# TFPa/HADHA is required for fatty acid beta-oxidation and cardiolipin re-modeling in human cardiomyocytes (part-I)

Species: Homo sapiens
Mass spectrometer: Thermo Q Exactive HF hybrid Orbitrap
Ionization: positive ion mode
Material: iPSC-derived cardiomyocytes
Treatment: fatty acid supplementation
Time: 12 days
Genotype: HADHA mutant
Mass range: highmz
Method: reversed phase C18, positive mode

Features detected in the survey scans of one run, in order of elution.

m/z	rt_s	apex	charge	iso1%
1561.6350	371	7.3e4	-	-
1867.3984	371	7.3e4	-	-
1411.0710	371	5.2e4	1	85
1564.1515	372	4.8e5	-	-
1320.1185	372	3.1e5	1	86
1530.6122	372	1.4e5	-	-
1312.1091	372	5.6e5	1	78
1319.8570	372	5.6e5	1	91
1293.8417	372	4.1e5	1	72
1354.8940	372	3.8e5	1	79
1536.0922	372	2.7e5	1	115
1328.8771	372	2.3e5	1	61
1349.8077	372	1.8e5	1	78
1883.4039	372	1.1e5	-	-
1361.0454	372	1.1e5	-	-
1422.0604	372	9.6e4	-	-
1933.3070	372	7.8e4	1	122
1462.1216	373	4.0e5	1	94
1879.9025	373	2.3e5	2	205
1572.1498	373	1.8e5	1	138
1492.9127	373	1.7e5	-	-
1507.6278	373	1.5e5	1	59
1514.6124	373	1.3e5	1	126
1481.1278	373	1.2e5	-	-
1483.1324	373	1.1e5	1	88
1870.9068	373	1.0e5	-	-
1457.1025	373	9.3e4	-	-
1608.1877	373	9.3e4	1	128
1456.1173	373	4.5e4	-	-
1470.1270	373	2.5e5	1	75
1526.6171	373	1.7e5	1	121
1868.9090	373	7.8e4	2	174
1551.1538	374	5.6e5	-	-
1522.6184	374	4.8e5	1	54
1518.6156	374	3.9e5	1	76
1500.3586	374	3.4e5	-	-
1539.1492	374	3.3e5	-	-
1577.2533	374	3.1e5	1	117
1492.3526	374	3.0e5	1	95
1883.9056	374	2.9e5	2	191
1554.2423	374	2.6e5	1	54
1546.2374	374	2.5e5	1	48
1531.6228	374	2.2e5	-	-
1919.4118	374	2.0e5	1	83
1511.6275	374	1.8e5	1	69
1617.1969	374	1.5e5	-	-
1449.0972	374	1.4e5	1	67
1873.4125	374	1.3e5	2	118
1488.1295	374	1.3e5	-	-
1943.9148	374	1.2e5	-	-
1613.2368	374	1.2e5	-	-
1567.1531	374	1.1e5	-	-
1559.2406	374	9.3e4	-	-
1351.8107	374	8.2e4	-	-
1421.0554	374	7.8e4	-	-
1491.1375	374	4.4e4	-	-
1585.2687	374	3.6e5	-	-
1920.9069	374	1.9e5	-	-
1929.9141	374	1.7e5	-	-
1923.4093	374	1.3e5	1	119
1875.9071	374	1.2e5	2	196
1540.6147	374	1.1e5	1	100
1600.2341	374	1.0e5	-	-
1936.9241	374	1.0e5	-	-
1362.0555	374	8.0e4	-	-
1532.6221	375	9.6e4	1	140
1926.4152	375	1.7e5	1	78
1535.6262	375	1.6e5	1	82
1921.9123	375	1.5e5	1	91
1922.4156	375	1.4e5	1	100
1915.4160	375	1.4e5	-	-
1937.9148	375	1.4e5	1	64
1918.9159	375	1.3e5	1	95
1930.9136	375	1.3e5	1	111
1942.4362	375	9.7e4	1	79
1555.6155	375	8.8e4	-	-
1559.0824	375	7.8e4	-	-
1963.9264	375	5.6e4	1	93
1479.0916	375	4.6e4	-	-
1576.1686	376	4.1e5	1	86
1556.1525	376	3.4e5	1	109
1554.1706	376	2.4e5	-	-
1544.0999	376	2.3e5	-	-
1207.9963	376	2.1e5	1	82
1620.2293	376	1.7e5	1	110
1602.1860	376	1.5e5	-	-
1539.6232	376	1.0e5	1	112
1542.6220	376	9.3e4	1	100
1605.2390	376	8.6e4	1	43
1944.9170	376	8.5e4	1	141
1960.4429	376	7.9e4	1	68
1611.2678	376	7.8e4	-	-
1952.9276	376	6.7e4	1	113
1364.8845	376	6.1e4	-	-
1580.6371	376	6.1e4	-	-
1550.6226	376	6.1e4	1	111
1585.0984	376	5.3e4	1	113
1601.2212	376	5.2e4	-	-
1213.7654	376	4.5e4	-	-
1446.1800	376	4.2e4	-	-
1559.6283	376	8.1e4	1	78
1953.4174	376	7.6e4	-	-
1959.9315	376	7.2e4	1	94
1563.6310	376	6.5e4	1	85
1556.6392	376	6.5e4	1	111
1965.4276	376	5.7e4	1	78
1980.9320	376	5.5e4	1	103
1567.6277	376	5.0e4	1	82
1969.9238	376	5.0e4	-	-
1983.9246	376	4.5e4	-	-
1553.6392	376	6.6e4	-	-
1962.4073	376	6.3e4	1	131
1955.4399	376	5.7e4	2	140
1971.9310	376	5.6e4	1	86
1569.6481	376	5.2e4	1	115
1972.4222	376	4.7e4	1	108
1978.4092	376	4.2e4	2	137
1291.8613	377	5.8e5	1	81
1385.8652	377	2.5e5	1	79
1570.1036	377	2.4e5	1	105
1207.0545	377	1.7e5	1	71
1603.1837	377	1.4e5	-	-
1597.1324	377	1.4e5	-	-
1579.1072	377	1.4e5	-	-
1593.0877	377	1.2e5	-	-
1624.1753	377	8.2e4	-	-
1612.1321	377	7.8e4	1	103
1583.6291	377	7.2e4	-	-
1601.0837	377	7.0e4	-	-
1621.1225	377	7.0e4	-	-
1585.1429	377	6.8e4	-	-
1633.2618	377	5.9e4	-	-
1273.8517	377	5.5e4	1	81
1992.4141	377	5.4e4	-	-
1626.2114	377	5.2e4	1	79
1610.1037	377	4.8e4	1	58
1985.4256	377	4.8e4	1	99
1316.8545	377	4.6e4	-	-
1595.0982	377	4.6e4	-	-
1990.9186	377	4.6e4	-	-
1607.1208	377	4.4e4	-	-
1986.9301	377	4.2e4	-	-
1387.1071	377	1.0e5	1	99
1234.0136	378	1.8e5	1	90
1544.1986	378	5.6e4	-	-
1233.0706	378	1.3e5	1	55
1578.2148	378	5.1e4	-	-
1433.9808	378	4.4e4	-	-
1310.3117	379	5.4e4	1	61
1440.4702	379	4.9e4	-	-
1290.8374	379	4.0e5	-	-
1260.0335	379	2.9e5	1	87
1303.7955	379	1.4e5	1	79
1700.1050	379	6.9e4	-	-
1367.7674	379	6.4e4	1	82
1685.1125	379	6.0e4	1	74
1555.2073	379	5.2e4	-	-
1932.2410	379	4.6e4	-	-
1674.1185	379	4.4e4	-	-
1676.1073	379	4.2e4	1	104
1298.8199	379	6.9e4	2	177
1697.6053	379	4.6e4	-	-
1699.6060	379	4.5e4	1	128
1690.1067	379	4.4e4	2	103
1247.8359	380	5.9e5	1	72
1389.1257	380	3.5e5	1	87
1413.1250	380	1.4e5	1	99
1689.1138	380	9.9e4	1	71
1677.6179	380	6.7e4	2	127
1429.9845	380	6.1e4	2	95
1684.1029	380	5.9e4	-	-
1454.4773	380	5.6e4	2	99
1842.7593	380	5.4e4	1	101
1701.1029	380	5.0e4	1	53
1310.9024	380	5.0e4	-	-
1711.1038	380	5.0e4	-	-
1319.7648	380	5.0e4	-	-
1433.4776	380	4.2e4	1	119
1505.2010	380	1.1e5	1	45
1445.9802	380	7.5e4	-	-
1831.2771	380	5.4e4	1	167
1517.1683	380	5.3e4	-	-
1842.2685	380	5.1e4	1	91
1830.7645	380	5.0e4	-	-
1456.9709	380	5.0e4	2	183
1858.7553	380	4.8e4	-	-
1819.2719	380	4.3e4	1	178
1666.6243	380	4.2e4	2	139
1809.2768	381	4.3e4	1	132
1446.4837	381	1.1e5	2	106
1836.2766	381	1.0e5	2	125
1494.1878	381	7.5e4	1	89
1833.2739	381	7.5e4	1	108
1595.6555	381	6.9e4	-	-
1821.2882	381	5.9e4	2	160
1847.2634	381	5.8e4	2	140
1831.7679	381	5.8e4	1	102
1573.6574	381	5.5e4	1	149
1585.6407	381	5.5e4	1	115
1819.7722	381	4.9e4	1	158
1808.7787	381	4.7e4	1	78
1563.6500	381	4.6e4	-	-
1829.7653	381	4.3e4	-	-
1605.1366	381	5.8e5	1	58
1642.2133	381	5.8e5	1	108
1574.1619	381	4.7e5	1	88
1496.2373	381	4.2e5	1	91
1588.2621	381	3.7e5	1	112
1568.1946	381	2.9e5	1	77
1598.1326	381	2.8e5	1	108
1520.2320	381	2.6e5	1	97
1572.1607	381	2.5e5	1	79
1566.1704	381	2.4e5	1	122
1600.1621	381	2.3e5	1	58
1543.1873	381	1.7e5	1	102
1593.1291	381	1.3e5	2	152
1602.1947	381	1.3e5	1	54
1612.2435	381	1.2e5	1	62
1539.1712	381	1.2e5	-	-
1434.9902	381	1.1e5	2	154
1991.9428	381	1.0e5	-	-
1994.9327	381	1.0e5	1	76
1565.6479	381	1.0e5	-	-
1594.1154	381	9.9e4	-	-
1516.1616	381	9.6e4	-	-
1952.9498	381	9.2e4	1	111
1546.2398	381	8.8e4	1	69
1588.6420	381	8.1e4	2	120
1953.4580	381	8.0e4	2	128
1605.6365	381	8.0e4	-	-
1601.6343	381	7.2e4	-	-
1636.2165	381	6.8e4	1	68
1600.6566	381	6.6e4	2	198
1568.6643	381	6.5e4	-	-
1664.1958	381	6.2e4	1	96
1598.6251	381	5.4e4	-	-
1904.3833	381	5.2e4	-	-
1940.4508	381	4.7e4	2	158
1432.4900	381	4.4e4	2	97
1841.7616	381	4.4e4	-	-
1504.1986	381	2.3e5	-	-
1967.4460	381	1.4e5	-	-
1979.9355	381	1.4e5	-	-
1577.6540	381	1.2e5	1	134
1525.1726	381	1.0e5	-	-
1964.4456	381	1.0e5	2	120
1976.4387	381	9.5e4	1	114
1996.4273	381	8.5e4	-	-
1997.9417	381	5.7e4	-	-
1628.2226	381	5.5e4	1	134
1455.0728	381	5.2e4	-	-
1484.1175	381	4.9e4	-	-
1550.6780	381	4.8e4	-	-
1566.6647	382	1.7e5	2	177
1984.9412	382	1.3e5	1	68
1974.9485	382	1.2e5	-	-
1976.9340	382	9.7e4	1	127
1989.4403	382	8.3e4	2	130
1613.1717	382	7.5e4	2	124
1992.4458	382	9.4e4	1	92
1572.6644	382	9.1e4	-	-
1624.1500	382	7.8e4	-	-
1942.9366	382	7.8e4	2	119
1554.6627	382	7.3e4	1	52
1986.4458	382	7.2e4	-	-
1502.1901	382	4.5e5	1	100
1582.6547	382	3.2e5	1	79
1972.4459	382	3.0e5	1	103
1540.1686	382	2.7e5	1	95
1968.4454	382	1.9e5	1	101
1947.9433	382	1.9e5	1	159
1561.3561	382	1.6e5	-	-
1532.1152	382	1.2e5	1	94
1680.2865	382	1.2e5	1	105
1560.4038	382	1.1e5	1	100
1645.2310	382	1.1e5	-	-
1501.1437	382	9.1e4	-	-
1505.0965	382	6.6e4	-	-
1931.4260	382	5.6e4	1	87
1610.6643	382	5.5e4	-	-
1931.9452	382	5.5e4	1	94
1535.2662	382	5.3e4	-	-
1998.9568	382	5.1e4	-	-
1651.2057	382	4.3e4	1	65
1508.1400	383	6.2e5	1	93
1914.3703	383	4.5e5	1	124
1594.2179	383	4.4e5	1	111
1646.2470	383	3.3e5	1	97
1948.4491	383	2.1e5	2	145
1594.6483	383	1.8e5	-	-
1980.4433	383	1.6e5	1	100
1980.9379	383	1.6e5	1	100
1978.9395	383	1.4e5	-	-
1954.9378	383	1.2e5	2	137
1514.1526	383	1.1e5	1	98
1965.9373	383	1.0e5	1	136
1616.1980	383	9.5e4	1	129
1612.6830	383	9.4e4	-	-
1953.4398	383	8.9e4	1	124
1613.1969	383	8.9e4	-	-
1998.4302	383	7.5e4	1	70
1564.6460	383	5.9e4	-	-
1610.1847	383	5.5e4	-	-
1456.0806	383	4.2e4	-	-
1591.6392	384	1.3e5	2	100
1604.6372	384	1.1e5	-	-
1992.9281	384	1.0e5	1	87
1935.4436	384	9.6e4	2	125
1608.1694	384	7.5e4	-	-
1553.6580	384	6.9e4	-	-
1933.9351	384	6.6e4	1	102
1623.6723	384	6.1e4	-	-
1587.6249	384	5.9e4	-	-
1483.1116	384	4.9e4	-	-
1937.9387	384	4.7e4	1	97
1555.2285	384	6.0e5	1	29
1604.1319	384	5.9e5	-	-
1569.6476	384	3.4e5	2	95
1888.3543	384	3.1e5	1	124
1580.6406	384	1.9e5	2	119
1910.3359	384	1.4e5	1	108
1556.6409	384	1.2e5	1	72
1936.3278	384	1.1e5	1	151
1975.9353	384	1.0e5	-	-
1965.4421	384	1.0e5	1	102
1991.4397	384	9.6e4	-	-
1990.9381	384	9.3e4	-	-
1588.1600	384	8.3e4	-	-
1602.6343	384	7.9e4	1	68
1862.3375	384	7.6e4	1	101
1668.2328	384	7.3e4	1	118
1988.4178	384	7.0e4	2	127
1568.6391	384	6.9e4	-	-
1340.8827	384	6.4e4	1	46
1942.4343	384	6.4e4	-	-
1611.1656	384	6.3e4	-	-
1615.1029	384	6.3e4	1	65
1597.6242	384	5.0e4	-	-
1905.3838	384	4.5e4	-	-
1531.1232	384	1.3e5	-	-
1599.6540	384	6.4e4	-	-
1746.7431	384	5.6e4	1	70
1996.9110	384	4.6e4	2	185
1545.6499	384	4.6e4	1	84
1600.0829	385	1.1e5	-	-
1545.1360	385	5.5e4	-	-
1998.9236	385	4.9e4	-	-
1630.1359	385	4.5e4	-	-
1361.8643	385	5.6e5	1	74
1578.1113	385	2.7e5	1	111
1626.1099	385	2.1e5	1	106
1600.1083	385	1.5e5	1	83
1313.8652	385	7.7e4	-	-
1932.3022	385	6.7e4	1	112
1620.1194	385	5.8e4	-	-
1416.1455	385	5.7e4	1	52
1930.4112	385	5.5e4	-	-
1587.6473	385	4.6e4	-	-
1614.0964	385	4.4e4	-	-
1336.8543	386	2.9e5	-	-
1601.0884	386	1.0e5	-	-
1596.1252	386	7.9e4	-	-
1415.1420	386	5.4e4	-	-
1619.1122	386	5.3e4	-	-
1622.1455	386	4.8e4	1	125
1644.1240	386	4.5e4	-	-
1260.0335	386	6.6e4	1	88
1335.8505	386	3.7e5	-	-
1529.0957	386	7.8e4	-	-
1459.1272	386	7.2e4	-	-
1618.1023	386	5.0e4	-	-
1314.8697	386	4.8e4	1	46
1551.0807	387	7.1e4	-	-
1550.0713	387	6.8e4	-	-
1474.0548	388	6.7e4	1	91
1408.1130	388	1.5e5	1	88
1530.1168	388	1.2e5	-	-
1430.0946	388	1.1e5	1	93
1552.0915	388	9.8e4	1	96
1452.0761	388	7.3e4	1	90
1524.1401	388	7.3e4	1	88
1595.1209	388	4.8e4	-	-
1550.0855	388	4.7e4	-	-
1568.0967	388	6.8e4	1	75
1546.1221	388	6.6e4	1	104
1542.0861	389	4.2e4	-	-
1501.0747	389	1.4e5	1	50
1579.1175	389	9.5e4	-	-
1373.8667	389	2.3e5	-	-
1532.1374	389	1.4e5	-	-
1480.1004	389	1.1e5	1	64
1554.1053	389	8.7e4	-	-
1375.8737	389	7.6e4	-	-
1521.1277	389	4.4e4	-	-
1500.0704	389	1.6e5	-	-
1528.0879	389	1.0e5	-	-
1456.1101	389	3.2e5	1	94
1478.0896	389	2.1e5	1	92
1374.8702	389	1.8e5	-	-
1434.1280	390	5.5e5	1	88
